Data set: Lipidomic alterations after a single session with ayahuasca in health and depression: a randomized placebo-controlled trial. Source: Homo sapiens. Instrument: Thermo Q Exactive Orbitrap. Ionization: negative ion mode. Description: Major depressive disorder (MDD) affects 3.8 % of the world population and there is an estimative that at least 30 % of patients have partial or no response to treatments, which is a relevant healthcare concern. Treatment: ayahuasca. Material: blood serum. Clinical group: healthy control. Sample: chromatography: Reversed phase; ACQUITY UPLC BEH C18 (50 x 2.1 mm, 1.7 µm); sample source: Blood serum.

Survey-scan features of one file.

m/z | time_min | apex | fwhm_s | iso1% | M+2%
201.101 | 3.50 | 7.0e4 | 20 | - | -
269.013 | 3.51 | 1.9e5 | 20 | - | -
256.919 | 3.51 | 1.5e5 | 112 | - | -
346.878 | 3.52 | 4.5e5 | 141 | - | -
378.985 | 3.52 | 1.3e5 | 27 | - | -
315.915 | 3.52 | 1.1e5 | 4 | - | -
418.954 | 3.52 | 1.0e5 | 12 | - | -
127.076 | 3.52 | 7.8e4 | 20 | - | -
140.972 | 3.53 | 1.1e5 | 10 | - | -
194.982 | 3.53 | 8.4e4 | 25 | - | -
272.923 | 3.53 | 7.2e4 | 27 | - | -
216.917 | 3.55 | 1.9e5 | 26 | - | -
361.260 | 3.55 | 8.4e4 | 7 | - | -
327.181 | 3.55 | 8.2e4 | 69 | - | -
357.975 | 3.55 | 7.7e4 | 8 | - | -
146.972 | 3.56 | 1.2e5 | 27 | - | -
316.912 | 3.56 | 8.7e4 | 18 | - | -
211.931 | 3.57 | 1.1e5 | 62 | - | -
167.071 | 3.57 | 7.6e4 | 18 | - | -
264.946 | 3.58 | 1.9e5 | 122 | - | -
396.146 | 3.58 | 7.0e4 | 18 | - | -
365.889 | 3.59 | 1.5e5 | 47 | - | -
357.192 | 3.59 | 8.5e4 | 7 | - | -
146.960 | 3.61 | 1.1e5 | 6 | - | -
444.864 | 3.62 | 1.1e5 | 81 | - | -
343.176 | 3.62 | 7.2e4 | 7 | - | -
157.050 | 3.62 | 7.1e4 | 15 | - | -
251.148 | 3.62 | 6.9e4 | 8 | - | -
376.892 | 3.63 | 9.3e4 | 10 | - | -
257.140 | 3.63 | 8.3e4 | 28 | - | -
534.820 | 3.63 | 7.5e4 | 5 | - | -
334.897 | 3.64 | 2.9e5 | 144 | - | -
442.866 | 3.65 | 1.8e5 | 113 | - | -
216.920 | 3.65 | 1.6e5 | 6 | - | -
157.994 | 3.65 | 7.1e4 | 8 | - | -
146.960 | 3.67 | 1.1e5 | 7 | - | -
303.182 | 3.67 | 9.6e4 | 6 | - | -
219.999 | 3.68 | 1.2e5 | 29 | - | -
472.917 | 3.68 | 7.6e4 | 43 | - | -
303.145 | 3.68 | 6.8e4 | 4 | - | -
136.863 | 3.69 | 7.5e4 | 14 | - | -
141.026 | 3.69 | 7.3e4 | 15 | - | -
188.035 | 3.70 | 1.4e5 | 62 | - | -
367.886 | 3.70 | 8.7e4 | 36 | - | -
216.917 | 3.72 | 1.5e5 | 20 | - | -
451.875 | 3.73 | 1.3e5 | 71 | - | -
139.023 | 3.73 | 7.3e4 | 21 | - | -
431.228 | 3.73 | 7.1e4 | 7 | - | -
490.873 | 3.75 | 1.1e5 | 10 | - | -
543.297 | 3.78 | 2.3e5 | 4 | 40 | -
146.960 | 3.78 | 1.3e5 | 7 | - | -
467.312 | 3.79 | 2.3e5 | 6 | - | -
149.061 | 3.79 | 7.0e4 | 13 | - | -
376.944 | 3.80 | 7.7e4 | 16 | - | -
146.972 | 3.81 | 1.3e5 | 23 | - | -
173.104 | 3.81 | 7.7e4 | 10 | - | -
217.090 | 3.83 | 1.3e5 | 8 | - | -
141.063 | 3.83 | 1.1e5 | 6 | - | -
211.098 | 3.83 | 7.9e4 | 5 | - | -
161.045 | 3.83 | 7.2e4 | 26 | - | -
208.098 | 3.83 | 7.0e4 | 9 | - | -
328.959 | 3.87 | 3.1e5 | 205 | 15 | -
343.176 | 3.87 | 8.1e4 | 8 | - | -
194.940 | 3.89 | 7.4e4 | 29 | - | -
245.103 | 3.89 | 7.0e4 | 4 | - | -
216.984 | 3.89 | 6.8e4 | 24 | - | -
268.901 | 3.90 | 2.9e5 | 180 | - | -
376.891 | 3.90 | 7.2e4 | 27 | - | -
457.998 | 3.90 | 7.0e4 | 11 | - | -
125.900 | 3.91 | 1.0e5 | 33 | - | -
142.012 | 3.91 | 8.6e4 | 51 | - | -
131.061 | 3.91 | 7.5e4 | 21 | - | -
141.011 | 3.92 | 2.7e5 | 10 | - | -
393.268 | 3.92 | 1.1e5 | 6 | - | -
169.017 | 3.92 | 8.5e4 | 60 | - | -
146.918 | 3.92 | 7.0e4 | 64 | - | -
366.886 | 3.93 | 3.3e5 | 141 | - | -
495.225 | 3.93 | 1.7e5 | 7 | - | -
419.239 | 3.93 | 1.6e5 | 6 | - | -
397.244 | 3.93 | 1.6e5 | 7 | - | -
429.198 | 3.93 | 1.3e5 | 7 | - | -
168.030 | 3.93 | 1.0e5 | 23 | - | -
218.963 | 3.93 | 9.7e4 | 38 | - | -
217.090 | 3.93 | 9.6e4 | 5 | - | -
332.884 | 3.93 | 8.8e4 | 54 | - | -
353.209 | 3.93 | 8.6e4 | 4 | - | -
412.874 | 3.95 | 1.2e5 | 77 | - | -
216.004 | 3.95 | 1.1e5 | 25 | - | -
345.192 | 3.95 | 8.7e4 | 5 | - | -
212.928 | 3.95 | 8.3e4 | 30 | - | -
345.155 | 3.95 | 7.1e4 | 26 | - | -
331.176 | 3.96 | 8.6e4 | 14 | - | -
136.936 | 3.96 | 7.5e4 | 34 | - | -
387.203 | 3.97 | 1.0e5 | 4 | - | -
241.181 | 3.97 | 8.8e4 | 52 | - | -
335.896 | 3.97 | 7.5e4 | 13 | - | -
471.883 | 3.97 | 7.4e4 | 14 | - | -
315.254 | 3.97 | 7.3e4 | 7 | - | -
141.011 | 3.98 | 2.5e5 | 24 | - | -
381.032 | 3.98 | 7.3e4 | 12 | - | -
